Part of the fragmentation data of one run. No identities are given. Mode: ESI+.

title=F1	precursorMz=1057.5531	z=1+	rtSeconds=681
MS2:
743.286|18%;
773.310|12%;
842.325|16%;
927.493|12%;
944.295|22%;
968.729|15%;
986.295|15%;
991.257|15%;
995.434|17%;
1001.276|19%;
1004.261|16%;
1013.232|15%;
1021.319|60%;
1022.262|26%;
1029.322|32%;
1030.434|22%;
1039.459|100%;
1040.417|64%
//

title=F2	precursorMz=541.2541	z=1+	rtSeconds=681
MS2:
287.202|94%;
305.034|13%;
341.216|11%;
359.281|38%;
367.167|20%;
377.161|11%;
395.195|46%;
413.213|26%;
433.225|35%;
451.261|52%;
452.149|9%;
487.200|14%;
496.208|9%;
505.247|41%;
513.245|23%;
522.205|18%;
523.261|100%;
524.121|15%
//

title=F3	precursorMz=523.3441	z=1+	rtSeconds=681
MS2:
377.218|9%;
438.275|9%;
450.270|15%;
466.756|17%;
471.885|10%;
478.064|10%;
480.724|12%;
485.736|32%;
487.129|18%;
493.184|17%;
494.884|100%;
496.021|33%;
505.256|45%;
506.212|7%;
507.199|8%;
509.350|34%;
511.270|17%;
514.336|11%
//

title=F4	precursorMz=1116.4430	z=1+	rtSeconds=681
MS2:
564.219|25%;
621.262|16%;
703.263|15%;
734.234|32%;
803.324|36%;
804.420|13%;
831.318|86%;
832.322|31%;
849.305|100%;
850.316|35%;
906.307|43%;
907.324|18%;
1001.395|12%;
1070.446|50%;
1071.382|25%;
1088.423|25%;
1098.411|77%;
1099.420|37%
//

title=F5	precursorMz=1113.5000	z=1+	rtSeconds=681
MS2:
515.271|17%;
657.263|25%;
816.037|22%;
933.300|31%;
936.809|22%;
968.340|17%;
999.237|26%;
1012.386|26%;
1023.397|28%;
1038.617|19%;
1050.380|20%;
1069.380|22%;
1070.236|28%;
1074.333|21%;
1077.363|87%;
1078.361|80%;
1095.384|100%;
1096.393|100%
//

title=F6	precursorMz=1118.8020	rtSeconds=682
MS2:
512.033|30%;
582.186|20%;
622.356|17%;
760.156|18%;
761.331|25%;
797.064|20%;
804.433|22%;
832.314|83%;
849.460|24%;
850.313|100%;
879.429|21%;
906.335|34%;
907.229|89%;
1002.190|20%;
1009.094|18%;
1071.408|26%;
1089.476|41%;
1099.312|69%
//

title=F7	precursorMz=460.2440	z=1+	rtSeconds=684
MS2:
188.169|5%;
211.259|8%;
239.108|8%;
245.170|7%;
246.070|4%;
273.103|18%;
274.303|5%;
296.186|4%;
313.139|6%;
341.225|4%;
347.143|16%;
375.185|22%;
386.217|40%;
387.275|8%;
415.213|12%;
442.188|10%;
443.251|100%;
444.214|20%
//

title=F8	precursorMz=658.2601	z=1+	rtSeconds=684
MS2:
427.812|13%;
441.138|21%;
442.126|17%;
488.231|15%;
499.999|23%;
543.364|15%;
546.234|19%;
569.271|15%;
597.156|20%;
613.234|32%;
614.231|15%;
621.120|23%;
622.211|69%;
630.381|58%;
631.241|30%;
639.148|75%;
640.202|100%;
641.130|79%
//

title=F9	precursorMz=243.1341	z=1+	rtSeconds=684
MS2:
130.106|7%;
158.014|100%;
159.033|10%;
160.075|5%;
184.063|3%;
186.135|3%;
187.098|26%;
188.148|3%;
200.096|2%;
214.090|2%;
215.158|5%;
225.150|3%;
226.085|16%
//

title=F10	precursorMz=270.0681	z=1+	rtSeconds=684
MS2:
174.010|10%;
184.098|8%;
196.064|8%;
197.964|8%;
200.196|8%;
214.086|9%;
223.190|16%;
224.199|26%;
225.132|19%;
226.078|28%;
227.065|22%;
228.076|16%;
241.116|94%;
242.131|100%;
243.118|37%;
251.188|19%;
252.056|30%;
253.041|8%
//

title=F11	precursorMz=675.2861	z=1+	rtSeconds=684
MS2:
391.409|20%;
503.239|16%;
545.185|27%;
561.128|16%;
587.283|24%;
599.194|26%;
600.300|23%;
631.350|39%;
638.346|21%;
639.233|44%;
640.179|26%;
647.212|54%;
656.330|94%;
657.306|100%;
658.167|42%;
659.110|15%;
664.945|28%;
666.188|15%
//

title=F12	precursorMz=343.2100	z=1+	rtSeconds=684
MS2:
127.018|18%;
155.037|64%;
171.145|2%;
183.081|3%;
189.063|100%;
219.247|3%;
229.976|3%;
241.106|4%;
254.170|4%;
268.253|21%;
324.171|3%;
326.251|15%;
332.151|2%
//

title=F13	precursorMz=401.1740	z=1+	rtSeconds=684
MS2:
257.183|4%;
327.142|11%;
341.202|2%;
345.121|9%;
354.196|3%;
355.151|7%;
356.179|3%;
357.180|6%;
372.106|5%;
373.185|16%;
374.117|3%;
382.302|7%;
383.168|100%;
384.192|7%
//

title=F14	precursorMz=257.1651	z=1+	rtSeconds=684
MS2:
195.103|3%;
211.107|8%;
221.155|16%;
229.162|100%;
239.114|84%
//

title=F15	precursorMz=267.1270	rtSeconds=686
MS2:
130.167|3%;
169.050|8%;
170.085|11%;
195.066|3%;
207.090|10%;
211.113|19%;
221.085|9%;
223.110|100%;
223.931|3%;
238.143|7%;
239.080|32%;
240.169|2%;
248.245|3%;
249.121|71%
//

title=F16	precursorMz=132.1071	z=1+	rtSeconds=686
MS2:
114.749|28%;
116.171|21%;
116.998|100%
//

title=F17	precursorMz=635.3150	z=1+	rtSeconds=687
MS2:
221.195|33%;
265.088|29%;
309.190|48%;
353.126|47%;
371.248|21%;
397.264|41%;
415.195|22%;
441.362|21%;
485.258|25%;
503.269|30%;
529.365|20%;
547.274|68%;
590.354|20%;
591.386|100%;
607.271|25%;
616.206|36%;
617.225|56%;
618.198|27%
//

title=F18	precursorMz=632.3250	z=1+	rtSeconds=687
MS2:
389.120|9%;
506.155|24%;
535.229|9%;
536.235|39%;
560.193|9%;
566.247|60%;
567.250|28%;
572.224|100%;
573.244|11%;
578.278|23%;
579.209|10%;
588.528|14%;
596.252|59%;
597.439|18%;
600.291|9%;
611.055|9%;
614.293|90%;
615.242|40%
//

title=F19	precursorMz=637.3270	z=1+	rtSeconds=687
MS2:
220.989|21%;
265.101|16%;
266.223|17%;
309.172|29%;
353.170|29%;
354.245|19%;
398.230|25%;
416.175|13%;
442.270|23%;
460.238|17%;
486.199|26%;
503.139|16%;
504.373|20%;
530.321|12%;
548.271|31%;
574.222|15%;
592.293|100%;
618.231|43%
//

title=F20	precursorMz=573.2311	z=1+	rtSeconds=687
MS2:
278.169|9%;
279.216|2%;
306.135|21%;
307.143|5%;
374.320|2%;
375.112|33%;
376.115|4%;
402.345|3%;
403.174|63%;
404.050|7%;
514.893|3%;
516.186|100%;
517.258|21%;
527.190|2%;
545.200|13%;
546.063|4%;
555.023|3%
//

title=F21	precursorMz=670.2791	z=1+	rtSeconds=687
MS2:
555.219|100%;
556.258|26%;
558.154|4%;
567.575|4%;
572.143|6%;
573.156|6%;
599.150|4%;
604.181|5%;
621.386|4%;
624.177|5%;
625.336|4%;
633.275|6%;
634.204|3%;
641.272|5%;
642.221|6%;
651.220|13%;
652.170|14%;
653.178|13%
//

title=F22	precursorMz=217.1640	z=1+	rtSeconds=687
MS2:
70.043|32%;
120.116|23%;
148.133|2%;
170.118|2%;
172.084|100%;
173.037|12%;
188.070|5%;
189.110|21%;
190.049|6%;
199.067|5%;
200.109|6%
//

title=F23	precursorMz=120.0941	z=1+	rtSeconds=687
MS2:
93.037|100%;
103.062|41%
//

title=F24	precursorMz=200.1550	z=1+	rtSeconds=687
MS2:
80.015|3%;
86.062|6%;
91.091|24%;
129.064|6%;
130.104|4%;
131.110|26%;
132.072|2%;
133.011|5%;
154.161|5%;
155.121|8%;
157.047|5%;
157.967|4%;
159.085|3%;
172.065|100%;
172.979|11%;
182.145|8%;
183.078|3%;
183.899|3%
//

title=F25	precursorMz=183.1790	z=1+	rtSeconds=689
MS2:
70.071|4%;
86.051|2%;
127.085|13%;
138.104|100%;
139.082|9%;
155.170|98%;
156.127|9%
//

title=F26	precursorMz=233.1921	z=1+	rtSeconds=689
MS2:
98.129|3%;
120.090|12%;
137.082|4%;
148.088|22%;
149.082|56%;
163.049|5%;
165.036|97%;
166.073|3%;
177.104|60%;
178.067|2%;
204.193|6%;
205.189|100%;
206.141|4%
//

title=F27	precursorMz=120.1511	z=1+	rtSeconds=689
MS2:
53.957|3%;
64.964|5%;
79.109|4%;
91.916|4%;
94.077|20%;
103.116|100%
//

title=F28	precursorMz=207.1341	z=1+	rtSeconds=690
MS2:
87.035|30%;
120.125|100%;
121.080|6%;
122.146|5%;
138.000|6%;
144.079|7%;
149.083|17%;
150.101|46%;
162.069|76%;
163.037|8%;
164.101|6%;
165.100|5%;
177.196|18%;
178.126|79%;
179.131|22%;
188.155|9%;
189.186|14%;
190.183|10%
//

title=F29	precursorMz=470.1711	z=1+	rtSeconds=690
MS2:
318.169|4%;
354.154|2%;
356.141|3%;
357.148|2%;
371.158|3%;
399.193|100%;
400.148|17%;
423.230|4%;
424.242|3%;
425.094|4%;
435.310|3%;
441.255|5%;
442.132|8%;
443.188|3%;
451.134|8%;
452.171|14%;
453.142|8%
//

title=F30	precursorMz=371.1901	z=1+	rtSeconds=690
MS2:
120.090|100%;
172.153|4%;
195.029|5%;
201.122|10%;
224.183|5%;
252.099|78%;
252.910|13%;
256.175|3%;
259.112|2%;
284.284|2%;
308.087|6%;
326.243|4%;
327.938|2%;
342.211|4%;
343.263|14%;
344.077|8%;
353.227|20%;
354.044|3%
//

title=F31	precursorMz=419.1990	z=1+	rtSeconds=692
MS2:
247.098|13%;
248.056|2%;
263.079|5%;
275.065|17%;
276.079|4%;
290.167|3%;
291.089|35%;
292.049|8%;
293.070|3%;
308.153|11%;
309.129|6%;
358.089|3%;
373.189|28%;
374.157|19%;
375.137|4%;
401.153|100%;
402.124|32%
//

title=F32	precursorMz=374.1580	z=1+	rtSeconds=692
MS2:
247.119|3%;
263.087|11%;
290.181|15%;
291.064|100%;
292.035|26%;
309.032|8%;
328.153|8%;
329.080|5%;
356.128|44%;
357.132|14%;
358.160|2%
//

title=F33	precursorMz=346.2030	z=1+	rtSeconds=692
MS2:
237.162|7%;
248.122|7%;
260.159|6%;
261.091|100%;
261.980|5%;
272.239|3%;
273.042|4%;
277.136|5%;
277.939|4%;
290.066|5%;
300.220|9%;
301.078|5%;
303.064|6%;
304.054|6%;
319.090|3%;
327.050|10%;
328.082|16%;
329.177|45%
//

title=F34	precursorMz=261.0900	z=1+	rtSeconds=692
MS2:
107.028|3%;
146.086|7%;
147.115|3%;
154.974|3%;
163.072|13%;
174.058|4%;
191.069|100%;
192.109|7%;
205.136|5%;
219.100|75%;
219.983|7%;
232.075|4%;
233.132|8%
//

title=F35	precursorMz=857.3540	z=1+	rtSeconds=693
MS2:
632.238|17%;
703.228|15%;
760.349|15%;
761.297|15%;
770.358|14%;
788.325|19%;
802.743|16%;
811.320|24%;
814.108|13%;
820.176|17%;
821.456|21%;
822.280|18%;
826.420|16%;
829.422|100%;
830.328|20%;
838.380|38%;
839.345|81%;
840.200|37%
//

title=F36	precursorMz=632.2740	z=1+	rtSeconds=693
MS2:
183.063|5%;
268.138|9%;
348.074|6%;
365.307|7%;
422.061|6%;
437.148|6%;
438.184|4%;
462.215|12%;
478.086|35%;
508.463|5%;
535.338|57%;
536.257|9%;
558.243|7%;
604.316|100%;
605.104|16%;
614.240|9%;
615.255|25%;
616.182|6%
//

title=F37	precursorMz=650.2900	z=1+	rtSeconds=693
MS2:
240.736|14%;
337.257|14%;
353.164|16%;
377.047|25%;
382.163|18%;
438.407|27%;
439.282|47%;
440.217|43%;
450.146|24%;
479.341|34%;
507.336|42%;
535.232|51%;
553.248|100%;
554.333|32%;
565.224|14%;
578.346|38%;
579.229|30%;
632.536|24%
//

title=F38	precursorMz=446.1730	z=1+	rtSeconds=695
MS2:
171.069|2%;
188.103|20%;
290.060|3%;
299.156|5%;
318.127|9%;
333.151|2%;
375.120|5%;
401.202|6%;
418.209|100%;
419.173|22%;
428.190|20%;
429.185|3%
//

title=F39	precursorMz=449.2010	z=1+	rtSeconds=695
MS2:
143.128|3%;
171.044|22%;
171.960|3%;
205.064|5%;
279.181|88%;
280.199|11%;
290.082|4%;
318.147|100%;
319.099|24%;
336.161|16%;
337.161|3%;
403.227|16%;
404.198|4%;
420.195|4%;
431.178|20%;
432.114|3%
//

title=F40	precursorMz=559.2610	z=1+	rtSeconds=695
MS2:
318.149|6%;
389.169|4%;
403.336|5%;
431.272|20%;
432.141|7%;
446.214|22%;
447.074|8%;
456.194|5%;
474.140|5%;
488.254|5%;
514.199|16%;
515.303|4%;
523.160|5%;
531.269|100%;
532.187|37%;
540.200|8%;
541.257|42%;
542.262|18%
//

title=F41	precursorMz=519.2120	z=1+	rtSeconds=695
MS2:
281.091|6%;
309.202|11%;
357.161|7%;
402.207|7%;
406.082|8%;
422.215|15%;
423.170|6%;
446.283|12%;
450.146|20%;
453.280|6%;
473.198|7%;
474.183|9%;
491.240|100%;
492.196|25%;
500.199|10%;
501.226|55%;
502.223|16%;
503.062|6%
//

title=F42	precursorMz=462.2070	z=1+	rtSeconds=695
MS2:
183.230|6%;
280.138|6%;
291.124|100%;
292.094|22%;
336.129|6%;
348.090|9%;
349.043|8%;
365.236|27%;
366.185|7%;
377.240|26%;
393.211|30%;
394.124|6%;
405.233|24%;
406.299|7%;
416.249|13%;
434.223|82%;
435.218|14%;
444.174|13%
//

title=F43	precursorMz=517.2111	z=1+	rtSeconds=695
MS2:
370.420|14%;
372.198|13%;
387.016|11%;
388.843|11%;
402.177|19%;
404.107|11%;
430.084|13%;
451.234|29%;
452.115|18%;
471.091|17%;
471.977|16%;
473.085|30%;
481.204|37%;
487.107|15%;
489.216|40%;
490.137|27%;
499.263|100%;
500.148|69%
//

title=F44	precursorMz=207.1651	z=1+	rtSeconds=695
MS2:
70.050|4%;
87.096|29%;
120.108|100%;
121.087|3%;
144.071|6%;
162.072|64%;
163.074|3%;
177.092|4%;
179.071|3%;
189.191|4%
//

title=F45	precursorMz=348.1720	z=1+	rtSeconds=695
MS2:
207.082|6%;
235.101|100%;
235.864|5%;
248.019|7%;
289.153|6%;
301.114|8%;
302.155|30%;
303.167|78%;
304.223|10%;
305.209|9%;
306.245|8%;
317.076|9%;
319.092|39%;
320.154|45%;
321.166|19%;
329.141|18%;
330.168|32%;
331.135|21%
//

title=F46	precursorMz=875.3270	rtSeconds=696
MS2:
493.283|8%;
535.203|23%;
553.260|7%;
604.297|12%;
632.238|38%;
650.279|68%;
689.253|8%;
703.345|21%;
707.281|23%;
760.265|26%;
778.263|8%;
788.296|8%;
800.291|8%;
829.301|35%;
847.487|14%;
856.328|17%;
857.366|100%;
858.192|10%
//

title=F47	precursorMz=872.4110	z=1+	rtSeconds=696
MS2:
422.015|15%;
650.293|18%;
713.212|14%;
740.186|17%;
783.372|14%;
788.248|14%;
807.324|14%;
811.282|15%;
821.922|24%;
828.245|33%;
829.287|33%;
836.259|36%;
837.325|15%;
842.540|14%;
844.204|29%;
845.572|20%;
854.196|100%;
855.294|64%
//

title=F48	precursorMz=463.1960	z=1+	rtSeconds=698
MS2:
201.196|7%;
298.137|14%;
299.111|8%;
316.172|26%;
317.156|5%;
348.196|18%;
349.052|9%;
350.146|7%;
390.161|22%;
391.197|7%;
399.111|9%;
417.180|35%;
418.131|18%;
435.284|12%;
444.208|5%;
445.190|100%;
446.167|69%;
447.154|22%
//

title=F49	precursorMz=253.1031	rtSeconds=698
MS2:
120.113|2%;
166.013|100%;
167.087|8%;
207.141|55%;
208.069|5%;
235.116|16%;
235.983|3%
//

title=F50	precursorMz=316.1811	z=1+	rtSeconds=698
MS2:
201.118|13%;
202.169|4%;
229.145|100%;
230.143|4%;
270.172|28%;
271.101|48%;
272.031|8%;
281.029|2%;
287.026|2%;
288.176|65%;
289.117|5%;
298.181|87%;
299.148|55%;
299.906|6%
//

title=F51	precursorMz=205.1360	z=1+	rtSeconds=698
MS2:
94.077|18%;
98.050|27%;
120.118|45%;
122.076|20%;
146.083|58%;
148.132|14%;
149.093|100%;
150.077|14%;
160.109|23%;
162.104|16%;
163.053|38%;
164.033|14%;
170.165|37%;
176.117|20%;
177.148|43%;
178.133|21%;
187.146|40%;
188.123|86%
//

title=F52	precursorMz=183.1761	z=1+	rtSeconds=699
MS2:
70.029|6%;
127.146|16%;
138.171|93%;
139.152|10%;
155.146|100%;
156.094|8%
//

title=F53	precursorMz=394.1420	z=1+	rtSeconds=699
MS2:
209.033|10%;
237.081|63%;
238.143|12%;
255.072|10%;
264.123|8%;
266.115|11%;
333.107|11%;
347.151|7%;
348.168|9%;
349.158|15%;
351.164|100%;
352.208|26%;
365.244|15%;
366.175|13%;
367.182|9%;
375.158|56%;
376.152|37%;
377.026|10%
//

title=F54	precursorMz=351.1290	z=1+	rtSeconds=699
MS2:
209.057|14%;
209.829|3%;
227.253|2%;
237.062|98%;
238.029|12%;
254.118|18%;
255.110|11%;
305.107|100%;
306.115|38%;
307.088|9%;
333.129|39%;
334.140|6%
//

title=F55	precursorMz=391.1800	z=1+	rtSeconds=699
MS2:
233.052|11%;
234.075|8%;
278.048|9%;
289.090|6%;
297.130|9%;
300.217|6%;
316.992|7%;
333.022|7%;
343.167|73%;
344.156|13%;
345.097|100%;
346.111|27%;
347.208|8%;
348.040|13%;
363.135|48%;
364.145|24%;
373.166|39%;
374.250|29%
//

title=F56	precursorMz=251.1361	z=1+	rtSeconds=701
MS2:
81.952|4%;
94.128|23%;
95.072|2%;
139.043|38%;
140.109|2%;
149.096|8%;
151.116|8%;
165.060|3%;
166.067|6%;
177.162|3%;
195.112|16%;
205.098|100%;
206.032|21%;
222.128|4%;
223.156|4%;
224.215|3%;
233.175|17%;
234.067|3%
//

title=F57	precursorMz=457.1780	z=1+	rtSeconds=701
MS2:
313.094|6%;
391.158|36%;
392.150|5%;
421.168|3%;
438.440|4%;
439.203|100%;
440.153|12%
//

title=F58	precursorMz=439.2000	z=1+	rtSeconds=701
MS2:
244.075|6%;
391.197|100%;
392.190|10%;
403.191|3%;
421.215|20%;
422.140|5%
//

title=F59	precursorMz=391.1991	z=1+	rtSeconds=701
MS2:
128.070|7%;
130.079|3%;
143.118|9%;
147.044|2%;
153.015|5%;
171.069|19%;
175.081|8%;
175.993|3%;
198.126|73%;
199.144|8%;
209.161|3%;
226.065|3%;
244.093|93%;
245.096|16%;
323.060|3%;
345.180|100%;
346.135|32%;
373.166|3%
//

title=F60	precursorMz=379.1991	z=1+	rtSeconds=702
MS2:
243.126|100%;
244.047|81%;
245.029|20%;
275.116|3%;
291.208|3%;
318.167|4%;
319.073|7%;
336.133|5%;
344.097|5%;
361.130|5%;
362.141|47%;
363.072|10%
//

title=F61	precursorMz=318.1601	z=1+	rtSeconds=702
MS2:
121.139|4%;
143.081|7%;
171.097|100%;
172.023|7%;
273.150|13%;
289.189|4%;
290.215|32%;
291.122|5%;
301.041|3%
//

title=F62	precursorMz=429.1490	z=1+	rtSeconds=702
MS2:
267.068|9%;
268.097|6%;
291.112|10%;
292.145|26%;
316.006|3%;
355.097|3%;
382.319|13%;
383.155|100%;
384.069|24%;
385.128|12%;
386.140|4%;
393.094|5%;
399.242|9%;
400.200|8%;
401.107|50%;
402.095|14%;
411.141|18%;
412.199|19%
//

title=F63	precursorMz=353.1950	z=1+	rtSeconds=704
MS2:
179.062|7%;
180.970|7%;
195.078|7%;
237.212|6%;
240.107|98%;
241.108|8%;
263.805|6%;
267.987|100%;
274.832|8%;
278.048|9%;
282.719|6%;
284.316|8%;
292.265|13%;
298.901|6%;
324.060|9%;
325.138|25%;
326.134|9%;
335.303|30%
//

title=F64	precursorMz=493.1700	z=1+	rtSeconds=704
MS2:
321.109|13%;
334.225|14%;
380.159|22%;
393.144|16%;
394.060|16%;
446.319|15%;
447.194|15%;
448.204|41%;
449.146|14%;
457.231|18%;
458.346|15%;
463.134|22%;
464.163|30%;
465.216|56%;
466.145|21%;
474.133|78%;
475.095|100%;
476.157|60%
//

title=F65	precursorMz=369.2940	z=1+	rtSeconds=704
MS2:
227.204|2%;
239.152|4%;
256.155|8%;
267.193|24%;
268.268|5%;
284.162|12%;
295.266|100%;
296.245|24%;
352.252|18%;
353.218|4%
//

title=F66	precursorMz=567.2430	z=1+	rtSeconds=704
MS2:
452.117|20%;
453.263|17%;
454.220|27%;
492.313|19%;
493.237|21%;
494.189|15%;
501.082|34%;
521.292|15%;
522.169|17%;
523.260|18%;
530.187|18%;
531.201|40%;
538.294|35%;
539.249|42%;
540.261|27%;
548.161|93%;
549.242|100%;
550.213|83%
//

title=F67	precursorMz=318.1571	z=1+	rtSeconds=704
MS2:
177.103|4%;
205.096|84%;
205.799|3%;
273.109|100%;
273.946|6%;
275.059|3%;
289.175|8%;
290.113|11%;
299.106|3%;
300.161|3%
//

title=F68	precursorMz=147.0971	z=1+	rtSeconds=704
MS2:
71.044|25%;
77.002|16%;
81.017|4%;
118.029|100%;
119.008|4%;
130.052|4%
//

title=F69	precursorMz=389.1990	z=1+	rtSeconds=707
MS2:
171.049|5%;
177.036|5%;
185.101|10%;
205.088|9%;
237.156|5%;
242.130|8%;
276.089|24%;
277.127|3%;
294.159|10%;
304.156|3%;
318.116|100%;
319.111|17%;
361.207|65%;
362.139|17%;
371.161|6%
//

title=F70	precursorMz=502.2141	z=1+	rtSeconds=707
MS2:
279.122|30%;
318.081|31%;
344.115|9%;
355.104|23%;
389.275|18%;
417.157|13%;
429.242|6%;
431.254|32%;
457.316|30%;
458.245|10%;
459.246|100%;
466.202|8%;
473.284|11%;
474.230|81%;
475.208|15%;
483.177|19%;
484.241|42%;
485.160|20%
//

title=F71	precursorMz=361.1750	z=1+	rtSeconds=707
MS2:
130.986|2%;
132.045|7%;
177.106|46%;
188.031|2%;
197.094|9%;
231.113|5%;
242.012|11%;
248.074|2%;
249.980|2%;
259.150|21%;
287.146|100%;
288.133|12%;
290.080|2%;
316.187|7%;
318.132|9%;
343.176|13%;
344.099|43%;
345.076|7%
//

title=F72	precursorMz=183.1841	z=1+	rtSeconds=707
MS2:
69.995|5%;
86.044|2%;
127.108|15%;
138.155|100%;
139.152|5%;
155.124|99%;
156.067|8%
//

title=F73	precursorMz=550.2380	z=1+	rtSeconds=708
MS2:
377.067|17%;
386.361|15%;
387.051|12%;
433.979|11%;
435.259|11%;
436.303|17%;
437.186|13%;
453.130|10%;
488.267|13%;
503.162|12%;
505.202|13%;
506.180|19%;
521.285|14%;
522.193|29%;
523.167|22%;
531.264|51%;
532.171|100%;
533.201|74%
//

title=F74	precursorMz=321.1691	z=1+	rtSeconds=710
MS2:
100.137|4%;
128.163|98%;
129.086|5%;
166.017|3%;
208.088|30%;
209.073|3%;
257.114|6%;
275.170|100%;
276.176|11%;
303.161|84%;
304.228|7%
//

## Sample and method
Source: Trichophyton erinacei
MS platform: Orbitrap Fusion
Strain: IMI 101051
Material: culture broth extract
Extract: HP-20 resin, acetone eluate
Medium: Sabouraud dextrose broth
Project: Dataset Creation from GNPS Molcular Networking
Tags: Hedgehog, Trichophyton, Benzylpenicillin
